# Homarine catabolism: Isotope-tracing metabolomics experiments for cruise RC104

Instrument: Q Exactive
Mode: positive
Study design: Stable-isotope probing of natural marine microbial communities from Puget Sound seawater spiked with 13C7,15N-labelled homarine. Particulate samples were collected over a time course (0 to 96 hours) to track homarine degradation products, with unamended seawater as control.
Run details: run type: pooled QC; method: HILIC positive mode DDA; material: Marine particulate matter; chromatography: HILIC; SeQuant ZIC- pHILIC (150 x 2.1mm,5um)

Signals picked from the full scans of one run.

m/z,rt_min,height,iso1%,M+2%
349.884,9.16,1.2e4,-,-
469.724,9.16,8.4e3,-,-
193.133,9.16,8.1e3,-,-
144.065,9.16,7.7e3,-,-
119.090,9.19,2.5e4,-,-
244.878,9.19,8.8e3,-,-
125.071,9.21,1.7e4,-,-
91.123,9.21,9.4e3,-,-
442.191,9.21,8.3e3,-,-
222.109,9.21,8.1e3,-,-
140.037,9.23,1.9e4,-,-
168.065,9.23,1.2e4,-,-
154.134,9.23,9.2e3,-,-
156.078,9.25,1.5e4,-,-
226.107,9.25,1.0e4,-,-
153.050,9.25,8.2e3,-,-
427.010,9.28,1.4e4,-,-
286.936,9.28,9.9e3,-,-
197.039,9.30,5.1e4,-,-
358.270,9.30,3.7e4,21,-
423.015,9.30,3.2e4,-,-
198.124,9.30,2.9e4,-,-
159.076,9.30,2.9e4,-,-
300.937,9.30,9.7e3,-,-
185.957,9.30,9.6e3,-,-
224.095,9.30,8.7e3,-,-
238.093,9.30,7.9e3,-,-
304.248,9.30,7.7e3,-,-
425.013,9.33,3.3e4,-,-
160.133,9.33,1.4e4,-,-
181.048,9.33,8.6e3,-,-
332.924,9.35,1.8e4,-,-
114.105,9.35,1.1e4,-,-
520.354,9.35,1.0e4,-,-
166.073,9.35,8.5e3,-,-
95.050,9.37,1.7e4,-,-
110.084,9.37,1.4e4,-,-
350.849,9.37,1.2e4,-,-
184.044,9.40,3.1e4,-,-
109.076,9.40,2.6e4,-,-
244.944,9.40,2.3e4,-,-
91.042,9.40,1.5e4,-,-
302.934,9.40,1.3e4,-,-
130.134,9.40,1.2e4,-,-
222.112,9.40,1.0e4,-,-
156.078,9.41,3.3e4,-,-
289.175,9.41,1.1e4,-,-
200.933,9.41,9.8e3,-,-
196.097,9.44,2.1e4,-,-
288.934,9.44,1.5e4,-,-
373.881,9.44,1.2e4,-,-
98.080,9.44,7.7e3,-,-
285.971,9.46,3.1e4,-,-
202.966,9.46,2.5e4,-,-
192.123,9.46,2.1e4,-,-
182.077,9.46,1.7e4,-,-
226.986,9.46,1.5e4,-,-
215.089,9.46,1.5e4,-,-
421.017,9.46,1.4e4,-,-
121.040,9.46,1.4e4,-,-
231.983,9.46,1.2e4,-,-
184.057,9.46,1.2e4,-,-
260.922,9.46,1.2e4,-,-
133.097,9.46,1.1e4,-,-
142.048,9.46,9.6e3,-,-
120.066,9.46,9.3e3,-,-
284.936,9.46,8.9e3,-,-
125.044,9.49,4.0e4,-,-
95.049,9.49,1.8e4,-,-
140.053,9.49,1.7e4,-,-
271.008,9.49,1.2e4,-,-
65.027,9.49,9.7e3,-,-
172.097,9.49,8.5e3,-,-
393.805,9.49,8.2e3,-,-
98.995,9.49,8.0e3,-,-
158.986,9.51,2.3e4,-,-
288.203,9.51,1.2e4,-,-
182.117,9.51,1.0e4,-,-
112.087,9.51,9.0e3,-,-
398.967,9.51,8.2e3,-,-
161.092,9.53,6.6e4,-,-
199.037,9.53,4.9e4,-,-
347.886,9.53,1.9e4,-,-
185.920,9.53,1.0e4,-,-
536.165,9.53,8.1e3,-,-
220.093,9.55,2.5e4,-,-
226.946,9.55,2.4e4,-,-
176.128,9.55,2.3e4,-,-
155.982,9.55,2.0e4,-,-
138.027,9.55,1.8e4,-,-
121.087,9.55,1.7e4,-,-
68.050,9.55,1.5e4,-,-
330.926,9.55,1.4e4,-,-
131.081,9.55,1.3e4,-,-
375.879,9.55,1.1e4,-,-
158.015,9.55,1.1e4,-,-
258.924,9.55,1.1e4,-,-
260.990,9.55,1.1e4,-,-
95.086,9.55,1.0e4,-,-
287.968,9.55,9.8e3,-,-
137.980,9.55,9.6e3,-,-
120.972,9.55,9.5e3,-,-
121.081,9.55,8.9e3,-,-
188.951,9.55,8.4e3,-,-
439.994,9.55,8.1e3,-,-
122.085,9.58,4.2e4,-,-
284.099,9.58,3.0e4,-,-
242.946,9.58,2.6e4,-,-
204.964,9.58,2.1e4,-,-
244.118,9.58,1.4e4,-,-
118.035,9.58,1.2e4,-,-
114.055,9.58,1.1e4,-,-
138.066,9.58,1.1e4,-,-
209.052,9.58,1.0e4,-,-
202.931,9.58,1.0e4,-,-
137.984,9.58,9.5e3,-,-
144.138,9.58,9.5e3,-,-
286.971,9.58,8.2e3,-,-
239.985,9.58,8.0e3,-,-
117.068,9.60,5.3e4,-,-
124.038,9.60,3.9e4,-,-
283.973,9.60,2.9e4,27,-
140.004,9.60,1.4e4,-,-
127.087,9.60,1.1e4,-,-
520.354,9.60,1.1e4,-,-
167.043,9.60,1.0e4,-,-
91.123,9.60,9.7e3,-,-
228.232,9.60,9.3e3,-,-
261.143,9.60,9.0e3,-,-
457.920,9.60,7.9e3,-,-
200.068,9.63,1.2e4,-,-
101.025,9.63,1.1e4,-,-
258.992,9.63,1.1e4,-,-
123.394,9.63,8.4e3,-,-
263.160,9.63,8.4e3,-,-
122.688,9.63,7.8e3,-,-
241.019,9.65,2.3e4,-,-
314.000,9.65,2.2e4,-,-
146.092,9.65,1.9e4,-,-
237.987,9.65,1.6e4,-,-
414.980,9.65,1.0e4,-,-
300.936,9.65,8.7e3,-,-
224.036,9.65,8.7e3,-,-
165.051,9.65,8.6e3,-,-
188.092,9.65,7.8e3,-,-
166.071,9.67,4.8e4,-,-
140.021,9.67,3.7e4,-,-
156.102,9.67,2.1e4,-,-
221.023,9.67,1.1e4,-,-
270.011,9.67,9.7e3,-,-
234.133,9.67,9.6e3,-,-
301.019,9.67,8.0e3,-,-
165.064,9.70,4.5e4,-,-
167.068,9.70,4.4e4,-,-
95.050,9.70,2.1e4,-,-
145.097,9.70,2.0e4,-,-
143.068,9.70,1.9e4,-,-
117.114,9.70,1.7e4,-,-
396.970,9.70,1.6e4,-,-
135.102,9.70,1.1e4,-,-
98.985,9.72,5.5e4,-,-
252.144,9.72,2.1e4,-,-
143.055,9.72,1.4e4,-,-
184.133,9.72,9.9e3,-,-
142.054,9.74,4.9e4,-,-
259.033,9.74,2.2e4,-,-
84.012,9.74,2.2e4,-,-
116.002,9.74,1.5e4,-,-
303.936,9.74,1.3e4,-,-
261.039,9.77,3.7e4,-,-
143.030,9.77,1.6e4,-,-
186.112,9.77,1.4e4,-,-
244.912,9.77,1.3e4,-,-
270.148,9.77,1.2e4,-,-
167.061,9.77,8.1e3,-,-
117.102,9.77,7.9e3,-,-
83.015,9.79,1.9e4,-,-
470.370,9.79,1.8e4,-,-
153.090,9.79,1.6e4,-,-
157.097,9.79,1.5e4,-,-
220.012,9.79,1.1e4,-,-
139.972,9.79,8.2e3,-,-
200.994,9.81,2.8e4,-,-
131.118,9.81,1.5e4,-,-
256.987,9.81,9.7e3,-,-
242.914,9.81,9.6e3,-,-
172.152,9.81,8.2e3,-,-
102.536,9.81,8.1e3,-,-
303.155,9.84,3.8e4,-,-
182.094,9.84,3.4e4,-,-
144.078,9.84,2.3e4,-,-
183.160,9.84,2.3e4,-,-
95.049,9.84,2.0e4,-,-
152.074,9.84,1.4e4,-,-
93.022,9.84,1.0e4,-,-
218.113,9.86,2.6e4,-,-
164.092,9.86,1.7e4,-,-
199.998,9.86,1.4e4,-,-
180.999,9.86,1.4e4,-,-
247.100,9.86,1.1e4,-,-
